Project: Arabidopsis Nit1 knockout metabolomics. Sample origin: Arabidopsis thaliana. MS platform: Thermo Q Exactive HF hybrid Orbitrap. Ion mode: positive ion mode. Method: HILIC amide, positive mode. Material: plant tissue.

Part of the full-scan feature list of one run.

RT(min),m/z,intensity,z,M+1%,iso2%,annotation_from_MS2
0.86,536.1663,2.0e7,1,49,33,
0.86,663.4546,1.2e7,1,44,10,
0.90,279.1595,9.1e6,1,17,-,
0.98,205.0975,1.0e7,1,11,-,C11H13N2O2+
0.99,191.0817,2.8e7,1,11,-,
1.01,207.1593,6.4e7,1,11,1,C10H23O4+
1.01,224.1859,1.7e7,1,11,-,C10H26NO4+
1.02,163.1330,2.6e7,1,9,-,
1.03,234.0983,3.2e8,1,11,9,C10H20NOS2+
1.03,228.1962,1.0e7,1,13,-,C13H26NO2+
1.05,220.0827,1.1e8,1,9,9,
1.05,171.1494,8.7e7,1,10,-,
1.05,149.1175,6.4e7,1,8,-,
1.05,166.1440,1.2e7,1,7,-,
1.07,206.0670,3.5e7,1,8,9,
1.08,202.1262,4.1e8,1,10,5,
1.09,192.0513,1.8e8,1,7,9,
1.09,100.0758,1.0e7,-,-,-,
1.10,341.2804,2.0e7,1,18,-,CUDA (internal standard); C19H36N2O3 [M+H]+
1.11,178.0357,7.1e8,1,6,9,
1.11,114.0374,1.7e8,1,5,4,
1.11,119.0527,1.6e7,1,5,5,C5H11OS+
1.11,355.0642,1.0e7,-,-,-,
1.11,188.1106,1.4e8,1,9,4,
1.12,172.1334,2.1e7,1,11,-,C9H18NO2+
1.13,191.1103,1.3e7,1,10,-,C9H19O2S+
1.13,118.0323,1.1e7,1,4,-,
1.15,174.0950,5.6e7,1,9,4,C8H16NOS+
1.16,193.1437,2.4e8,1,10,1,C9H21O4+
1.16,175.1331,1.0e7,1,8,-,C9H19O3+
1.16,210.1703,7.5e7,1,9,1,C9H24NO4+
1.16,121.0861,6.3e7,1,5,-,C5H13O3+
1.16,117.0912,2.9e7,1,7,-,C6H13O2+
1.16,215.1257,2.4e7,1,9,1,
1.16,231.0997,2.1e7,1,10,7,
1.16,138.1127,1.5e7,1,5,-,
1.19,160.0792,4.1e8,1,7,5,C7H14NOS+
1.21,158.0966,1.6e7,1,11,-,
1.22,87.0265,2.0e7,1,5,-,C4H7S+
1.22,184.0196,9.2e6,-,-,-,
1.22,146.0635,2.1e9,1,6,5,
1.22,129.0370,6.1e7,1,7,4,C6H9OS+
1.22,98.0602,4.4e7,1,6,1,C5H8NO+
1.22,163.0901,4.1e7,1,6,5,
1.22,101.0421,3.0e7,1,5,4,
1.22,147.0632,1.3e7,-,-,-,
1.22,168.0456,1.2e7,1,8,-,
1.23,87.0265,2.2e7,1,4,4,C4H7S+
1.23,100.0758,2.9e8,1,5,-,
1.24,132.0479,5.6e7,1,5,5,
1.26,205.0975,1.6e7,1,13,-,C11H13N2O2+
1.29,764.5314,9.1e6,1,46,18,
1.29,117.1024,1.8e7,1,6,-,
1.30,114.0915,3.5e7,1,7,-,
1.34,336.1083,5.2e7,1,17,2,
1.34,353.1349,2.0e7,1,18,-,C16H21N2O7+
1.35,268.0135,1.3e7,-,-,-,
1.36,170.1178,5.0e7,1,9,-,C9H16NO2+
1.36,188.1284,2.8e7,1,9,-,C9H18NO3+
1.36,193.1261,1.0e7,-,-,-,C9H21O2S+
1.36,323.1243,2.3e7,1,15,-,C15H19N2O6+
1.36,210.0080,1.8e7,-,-,-,
1.36,265.1044,1.8e7,-,-,-,C10H21N2O2S2+
1.36,162.0408,1.3e7,1,6,-,C6H12NS2+
1.36,306.0978,1.2e7,-,-,-,C15H16NO6+
1.37,100.0759,2.5e7,-,-,-,
1.37,575.1769,2.5e7,1,30,7,C28H31O13+
1.38,195.1231,2.7e7,1,9,-,
1.39,369.1186,4.1e7,1,18,3,C17H21O9+
1.39,239.1493,1.0e7,1,12,-,C10H23O6+
1.39,300.2022,1.0e7,1,11,-,C12H26O7 [M+NH4]+
1.41,221.0924,1.2e7,1,12,-,C11H13N2O3+
1.43,191.0817,1.1e7,1,11,-,C10H11N2O2+
1.44,151.0967,1.5e7,1,6,-,
1.47,116.0530,1.4e7,1,6,5,C5H10NS+
1.47,180.0513,1.1e7,1,6,9,C6H14NOS2+
1.47,231.1165,1.1e7,1,10,4,
1.48,220.1368,2.5e7,1,10,5,C10H22NO2S+
1.49,123.0554,6.4e7,1,10,-,
1.60,144.9823,5.8e7,1,5,45,
1.62,186.2219,8.5e7,1,13,1,C12H28N+
1.88,137.0632,1.3e7,1,6,4,C5H13O2S+
1.96,457.1110,2.1e7,1,20,6,
1.96,441.1369,1.7e7,1,20,4,
1.96,239.0916,2.5e7,1,15,2,C12H15O5+
1.96,438.1870,1.1e7,-,-,-,
1.99,436.1817,2.6e8,1,21,-,
2.07,192.0657,4.4e7,1,11,-,
2.11,207.1382,5.2e7,1,14,-,C13H19O2+
2.11,225.1487,2.4e7,1,14,1,C13H21O3+
2.12,404.2284,4.3e7,1,20,3,C19H34NO8+
2.12,237.1124,3.0e7,1,14,1,C13H17O4+
2.12,302.1238,2.6e7,1,13,2,C13H20NO7+
2.12,141.0040,2.3e7,1,3,9,
2.15,130.1591,5.2e8,1,0,-,
2.16,131.1624,4.6e7,1,3,-,
2.16,133.1013,2.1e7,1,11,-,C10H13+
2.16,298.0972,2.7e8,1,12,4,5'-methylthioadenosine; C11H15N5O3S [M+H]+
2.16,191.1432,3.4e7,1,14,1,
2.16,371.2069,3.2e7,1,21,3,
2.16,144.9823,2.9e7,1,5,43,
2.16,209.1539,2.9e7,1,13,-,
2.16,137.0963,1.2e7,1,9,-,C9H13O+
2.16,136.0619,1.0e7,1,4,-,C5H6N5+
2.20,359.1705,1.3e7,1,17,3,
2.23,102.0551,1.9e7,-,-,-,
2.27,352.1508,3.3e7,1,18,2,C16H22N3O6+
2.27,369.1185,2.2e7,1,18,6,C17H21O9+
2.28,127.0503,1.3e7,-,-,-,Thymine; C5H6N2O2 [M+H]+
2.30,127.0503,2.7e7,1,6,1,Thymine; C5H6N2O2 [M+H]+
2.30,144.9823,1.1e7,-,-,-,
2.33,103.0578,1.3e7,1,5,4,C5H11S+
2.34,169.1899,3.3e7,1,7,-,
2.43,150.1428,2.2e8,1,8,-,
2.43,91.0693,1.1e7,1,5,-,
2.45,215.0933,1.1e7,-,-,-,
2.49,165.0582,1.5e8,1,6,5,
2.49,147.0476,1.4e8,1,7,4,
2.49,436.1819,7.8e7,1,20,4,
2.49,298.0973,3.0e7,1,11,4,5'-methylthioadenosine; C11H15N5O3S [M+H]+
2.49,119.0527,2.4e7,1,5,4,
2.49,292.1031,9.9e6,1,12,1,C11H18NO8+
2.52,102.1279,4.6e7,-,-,-,C6H16N+
2.54,302.1238,1.0e7,1,13,-,C13H20NO7+
2.55,102.1278,4.1e8,1,0,-,C6H16N+
2.55,103.1311,2.9e7,1,3,-,
2.58,207.1383,3.4e7,1,14,1,C13H19O2+
2.58,404.2285,2.7e7,1,21,3,C19H34NO8+
2.58,61.0399,1.6e7,-,-,-,
2.58,225.1488,1.5e7,1,13,-,C13H21O3+
2.59,127.0504,1.0e7,1,6,-,Thymine; C5H6N2O2 [M+H]+
2.62,61.0399,2.9e7,-,-,-,
2.64,278.1237,1.2e8,1,12,2,C11H20NO7+
2.64,81.0336,2.2e7,1,6,-,C5H5O+
2.68,61.0399,2.4e7,-,-,-,
2.68,247.1080,9.9e6,-,-,-,N-Acetyltryptophan; C13H14N2O3 [M+H]+
2.74,354.0679,4.1e7,1,13,8,
2.81,387.1290,1.8e7,1,18,4,
2.82,291.2361,1.2e7,1,12,-,
2.83,214.0899,1.1e8,-,-,-,
2.83,231.1165,1.1e7,1,11,-,
2.86,225.0759,7.2e8,1,13,1,
2.86,207.0654,3.5e8,1,12,1,C11H11O4+
2.86,404.1556,1.2e8,1,19,3,
2.86,175.0392,1.1e7,1,11,-,C10H7O3+
2.86,425.0849,2.3e7,1,20,7,
2.88,74.0965,1.7e7,-,-,-,
2.92,81.0336,1.0e7,1,6,-,C5H5O+
2.93,278.1238,6.3e7,1,12,2,C11H20NO7+
2.93,130.0864,1.3e7,1,6,-,
2.96,147.0951,2.6e7,1,10,7,
2.96,225.1487,1.5e7,1,13,-,
2.96,81.0336,9.6e6,-,-,-,C5H5O+
2.98,207.1382,1.7e8,1,14,1,C13H19O2+
2.98,387.2018,2.6e7,1,23,3,
2.98,404.2284,2.0e7,1,21,2,C19H34NO8+
2.98,95.0857,1.2e7,1,7,-,C7H11+
2.98,135.1170,1.0e7,1,11,-,
2.98,216.1233,1.0e7,1,13,-,
3.02,160.0758,5.0e7,1,10,-,C10H10NO+
3.02,60.0811,2.9e7,1,5,-,
3.03,118.1227,3.2e7,1,6,-,
3.05,113.1636,5.4e7,1,5,-,
3.07,104.1069,3.9e9,1,0,-,C5H14NO [M]+
3.07,270.2027,2.4e8,1,10,1,
3.07,105.1102,2.2e8,1,2,-,
3.10,104.1113,2.6e7,1,8,-,
3.11,113.1637,1.9e7,-,-,-,
3.14,103.0580,4.4e7,1,2,4,C5H11S+
3.15,286.2745,1.0e7,1,15,-,
3.16,86.0966,2.6e7,1,5,-,
3.20,164.0741,2.2e7,-,-,-,
3.20,354.0680,1.3e7,1,13,1,
3.21,100.0758,9.9e6,-,-,-,
3.22,100.1122,3.1e7,1,8,-,
3.23,100.1122,6.6e7,1,4,-,
3.23,164.0741,2.4e7,1,6,5,
3.23,147.0475,1.7e7,1,6,-,
3.23,100.0759,1.0e7,1,6,-,
3.23,105.1105,9.1e6,-,-,-,
3.24,130.0500,9.6e6,-,-,-,
3.24,223.1179,1.2e7,-,-,-,C9H19O6+
3.25,240.1444,2.3e7,-,-,-,C9H22NO6+
3.27,355.1028,2.2e7,1,17,3,
3.27,209.1539,2.0e7,1,12,-,C13H21O2+
3.27,193.0498,1.8e7,1,10,-,
3.27,133.0319,1.1e7,1,4,2,
3.29,151.0425,1.1e7,1,6,5,
3.31,220.1182,6.0e8,1,10,-,pantothenic acid; C9H17NO5 [M+H]+
3.35,128.0820,2.0e7,1,6,-,C5H10N3O+
3.35,130.0500,1.0e7,-,-,-,
3.36,225.0759,3.7e8,1,12,1,
3.36,207.0655,1.7e8,1,12,1,C11H11O4+
3.36,404.1557,5.9e7,1,19,4,
3.36,425.0849,1.8e7,1,16,7,
3.36,387.1290,1.1e7,1,19,4,
3.41,404.2284,2.2e7,1,21,1,C19H34NO8+
3.41,225.1485,1.5e7,1,14,-,
3.45,207.1382,1.1e8,1,15,1,
3.45,138.0551,2.3e7,1,8,1,
3.45,387.2018,1.7e7,1,19,3,
3.50,162.0551,2.1e7,-,-,-,Indole-3-carboxylic acid; C9H7NO2 [M+H]+
3.52,162.0551,2.4e7,1,10,-,Indole-3-carboxylic acid; C9H7NO2 [M+H]+
3.55,130.0653,4.8e7,1,10,-,
3.62,159.0443,1.1e7,1,9,-,C10H7O2+
3.69,355.1028,2.3e7,1,18,3,
3.69,193.0498,1.8e7,1,11,-,
3.69,156.1133,1.0e7,-,-,-,C7H14N3O+
3.74,171.0653,1.8e7,1,8,-,
3.78,138.0551,1.6e7,-,-,-,
3.78,156.1133,1.0e7,-,-,-,C7H14N3O+
3.87,130.0500,1.9e7,-,-,-,
3.87,221.0594,1.8e7,-,-,-,C7H13N2O4S+
3.87,225.1488,9.1e6,1,14,-,C13H21O3+
3.87,404.2285,1.8e7,1,21,1,C19H34NO8+
4.17,289.0559,1.3e7,1,11,3,C11H13O9+
4.20,100.0758,9.5e6,-,-,-,
4.31,360.1659,1.3e7,1,17,3,
4.36,136.0620,4.1e7,-,-,-,C5H6N5+
4.36,390.1765,1.7e7,1,20,3,Syringin; C17H24O9 [M+NH4]+
4.36,289.0922,1.3e7,1,13,2,C12H17O8+
4.36,193.0863,1.1e7,1,11,-,C11H13O3+
4.45,136.0620,9.0e7,1,5,-,C5H6N5+
4.51,162.0763,2.4e7,1,6,1,C6H12NO4+
4.62,296.1344,9.7e6,-,-,-,C11H22NO8+
4.62,267.1442,9.0e6,1,13,-,C11H23O7+
4.64,298.1500,1.6e7,1,12,2,C11H24NO8+
4.64,124.0395,1.3e7,1,7,-,
4.67,286.0925,9.6e6,-,-,-,C12H16NO7+
4.68,254.1237,1.0e7,1,10,1,C9H20NO7+
4.68,236.1140,3.7e7,1,10,9,C10H22NOS2+
4.68,398.1671,2.3e7,1,19,8,
4.71,117.0850,5.3e8,1,0,-,
4.71,118.0883,2.0e7,1,2,-,
4.74,118.0883,2.1e7,-,-,-,
4.74,233.1630,2.8e7,-,-,-,
4.80,104.1071,1.0e8,1,0,-,C5H14NO [M]+
4.80,268.1043,4.7e7,1,10,1,
4.83,300.1657,3.6e7,1,11,-,C11H26NO8+
4.86,404.1920,1.8e7,1,21,-,C18H30NO9+
4.88,579.1714,2.1e7,1,30,6,Kaempferitrin; C27H30O14 [M+H]+
4.95,104.1070,3.2e8,-,-,-,C5H14NO [M]+
4.95,222.0984,1.9e7,1,9,9,
4.95,384.1514,1.3e7,1,16,7,
4.95,141.0660,1.1e7,1,6,-,
4.99,113.1636,3.0e7,1,5,-,
5.01,105.1102,1.4e8,1,2,-,
5.01,398.1670,4.1e7,1,21,8,
5.02,104.1069,2.4e9,1,0,-,C5H14NO [M]+
5.02,236.1140,6.3e7,1,10,8,C10H22NOS2+
5.04,158.0813,9.1e7,-,-,-,
5.07,342.1164,1.3e7,1,17,-,
5.09,193.1260,9.9e7,1,10,5,C9H21O2S+
5.09,355.1790,4.6e7,1,17,4,
5.10,160.0758,1.9e7,-,-,-,
5.10,579.1715,9.7e6,1,29,8,Kaempferitrin; C27H30O14 [M+H]+
5.13,158.0813,2.9e8,1,7,15,
5.13,399.1226,9.8e7,1,19,3,
5.13,337.1609,9.4e7,1,16,-,C13H25N2O8+
5.13,237.0695,5.1e7,-,-,-,C11H13N2O2S+
5.13,320.1344,4.4e7,1,15,2,C13H22NO8+
5.13,112.0758,1.4e7,1,7,-,
5.13,105.1105,1.1e7,-,-,-,
5.15,222.0984,3.1e7,1,10,9,
5.15,384.1514,2.2e7,1,18,8,
5.18,423.1801,1.4e7,1,20,4,C17H31N2O8S+
5.21,214.0899,1.2e8,1,11,5,
5.22,272.1132,1.1e7,-,-,-,C12H18NO6+
5.24,343.0997,1.9e7,1,12,8,C11H23N2O6S2+
5.25,253.1285,9.5e6,1,10,-,C10H21O7+
5.25,160.0758,7.4e7,1,11,-,C10H10NO+
5.26,399.1226,1.5e8,1,20,3,
5.26,237.0695,7.9e7,1,12,5,C11H13N2O2S+
5.26,130.0653,3.4e7,1,10,-,
5.26,496.1061,1.2e7,1,19,10,
5.26,206.0512,1.1e7,1,11,4,
5.28,85.1323,1.3e7,-,-,-,
5.30,258.0976,2.5e7,1,11,1,C11H16NO6+
5.30,162.0949,1.1e7,1,7,4,C7H16NOS+
5.31,510.3562,4.1e7,1,28,5,
5.32,132.0479,1.0e7,1,8,6,
5.32,208.0828,9.9e6,1,8,11,
5.32,558.2818,9.1e6,-,-,-,C29H40N3O8+
5.33,85.1323,8.3e7,1,2,-,
5.33,85.1323,8.0e7,1,3,-,
5.33,254.0849,2.2e7,1,13,5,C12H16NO3S+
5.33,416.1379,2.0e7,1,21,3,C18H26NO8S+
5.33,158.0814,1.4e7,-,-,-,
5.39,510.3560,1.6e7,1,27,-,
5.39,99.0554,1.1e7,1,4,17,
5.42,386.1449,1.3e7,1,20,4,
5.42,121.0649,3.3e7,1,9,-,C8H9O+
5.42,478.1713,3.0e7,1,26,5,
5.42,138.0915,1.4e7,1,9,-,C8H12NO+
5.44,358.1136,5.0e8,1,16,3,
5.44,341.0871,1.8e7,-,-,-,Sinapoyl malate; C15H16O9 [M+H]+
5.44,698.1936,1.1e7,1,28,10,C30H36NO18+
5.45,402.1221,2.6e7,1,18,3,C17H24NO8S+
5.45,118.0322,2.9e7,1,4,5,
5.45,240.0691,2.2e7,1,11,5,C11H14NO3S+
5.47,207.0654,1.8e8,1,12,1,
5.47,179.1102,3.4e7,1,8,5,C8H19O2S+
5.47,321.1085,1.7e7,1,14,2,C15H17N2O6+
5.47,341.1633,1.4e7,1,16,3,
5.48,270.1550,9.4e6,1,11,-,C10H24NO7+
5.48,231.1165,1.0e7,1,11,-,
5.49,90.0915,1.2e7,1,5,-,
5.51,194.0671,3.7e7,1,7,9,
5.51,356.1201,3.5e7,1,15,-,
5.52,88.0757,1.7e9,1,5,-,
5.52,428.1555,2.1e7,1,21,4,
5.54,362.1449,1.1e8,1,16,3,C15H24NO9+
5.55,88.0758,1.9e9,1,5,-,
5.57,112.0870,1.3e7,-,-,-,
5.57,70.0653,3.4e7,1,4,-,
5.60,130.0976,1.4e8,1,0,-,C5H12N3O+
5.60,113.0234,3.2e7,1,6,-,C5H5O3+
5.60,275.0764,2.7e7,1,11,2,
5.60,112.0870,1.5e7,1,5,-,
5.61,277.1662,8.0e7,1,14,1,C14H21N4O2+
5.61,297.0585,1.2e7,1,11,-,C11H14NaO8+
5.62,282.1550,4.3e7,1,13,2,
5.64,158.0813,9.0e6,-,-,-,
5.67,112.0506,4.1e8,1,0,-,
5.67,223.0940,1.7e8,1,9,-,
5.67,517.2034,1.3e7,1,26,5,
5.68,113.0539,1.8e7,1,1,-,
5.70,457.2073,1.1e7,1,24,4,C22H33O10+
5.73,324.0937,1.4e8,1,13,8,C12H22NO5S2+
5.73,342.1044,1.1e8,1,14,9,
5.73,180.0513,4.1e7,1,6,9,C6H14NOS2+
5.73,536.1295,1.9e7,1,24,14,
5.74,162.0407,2.9e8,1,6,9,C6H12NS2+
5.74,374.0764,1.2e7,1,14,13,C12H24NO6S3+
5.74,132.0479,2.6e7,1,5,4,
5.75,160.0759,1.1e7,1,12,-,C10H10NO+
5.77,113.0711,9.7e6,1,6,-,C5H9N2O+
5.77,137.0269,1.5e7,1,4,5,
5.77,158.0813,1.3e7,-,-,-,
5.78,625.1770,1.3e7,1,34,9,C28H33O16+
5.83,158.0813,1.2e7,-,-,-,
5.84,517.2035,1.5e7,1,24,5,
5.84,404.1556,1.4e7,1,19,3,
5.84,161.0922,1.2e7,1,6,-,C6H13N2O3+
5.85,312.1082,9.7e6,1,16,-,C14H18NO7+
5.87,160.0969,2.1e7,1,7,-,C7H14NO3+
5.88,126.0663,1.0e7,1,6,-,C5H8N3O+
5.92,595.1664,8.8e7,1,30,7,
5.92,433.1134,9.2e6,1,22,5,
5.93,225.0759,4.3e7,1,12,1,Sinapic acid; C11H12O5 [M+H]+
5.93,341.0872,1.1e7,1,18,-,C15H17O9+
5.94,207.0654,3.2e8,1,12,1,C11H11O4+
5.94,379.0430,1.3e7,1,19,7,
5.95,192.1418,1.8e8,1,9,4,
5.95,398.1847,1.2e7,1,19,2,C16H32NO8S+
5.95,388.1606,1.7e7,1,18,3,C17H26NO9+
5.97,160.0758,9.2e7,1,11,-,C10H10NO+
5.97,312.1083,1.1e7,1,16,2,C14H18NO7+
5.98,399.1225,1.4e8,1,18,3,C17H23N2O7S+
5.98,237.0695,6.6e7,1,11,4,
5.98,319.1444,3.5e7,1,21,4,C20H19N2O2+
5.98,165.0582,1.4e7,1,7,5,
5.98,147.0475,1.3e7,1,7,4,
5.99,150.0776,3.2e7,-,-,-,
6.00,289.1338,2.0e7,1,19,2,C19H17N2O+
6.01,207.0594,1.0e8,1,11,5,
6.01,369.1119,8.3e7,1,17,4,
6.01,130.0653,6.0e7,1,7,-,
6.01,466.0954,1.5e7,1,17,7,C16H24N3O9S2+
6.02,259.1233,1.2e7,1,17,2,
6.03,310.0780,1.6e7,1,12,9,
6.04,140.0898,2.7e8,1,7,-,
6.04,279.1343,1.1e7,1,15,-,C14H19N2O4+
6.06,237.1124,1.8e7,1,15,1,C13H17O4+
6.07,190.0501,1.1e7,1,11,-,C10H8NO3+
6.11,116.0820,1.5e7,1,5,-,C4H10N3O+
6.11,60.0559,9.0e6,-,-,-,
6.12,173.1399,7.6e7,1,8,-,Acetylagmatine; C7H16N4O [M+H]+
6.15,60.0559,4.5e7,1,2,-,
6.18,76.0758,4.2e7,1,3,-,
6.18,255.1124,3.2e7,1,7,4,
6.19,271.1325,2.8e7,1,9,4,
6.19,254.1171,1.5e7,-,-,-,
6.19,240.1015,1.2e7,1,7,-,
6.20,227.1062,1.3e8,1,7,4,
6.23,196.0639,3.5e9,1,6,4,
6.23,213.0905,6.5e7,-,-,-,
6.23,391.1206,2.2e9,1,15,8,
6.23,586.1772,9.9e7,-,-,-,
6.23,97.7780,2.2e7,-,-,-,
6.23,97.7800,1.6e7,-,-,-,
6.23,588.1728,1.5e7,-,-,-,
6.23,100.0757,1.3e7,1,5,-,
6.25,198.0672,2.6e7,-,-,-,
6.25,587.1802,2.4e7,-,-,-,
6.26,197.0632,1.5e7,-,-,-,
6.33,525.1754,6.3e7,1,24,3,
6.33,100.0758,9.6e6,1,8,-,
6.34,330.1186,2.1e7,1,14,2,C14H20NO8+
6.34,254.1172,1.2e7,1,8,-,
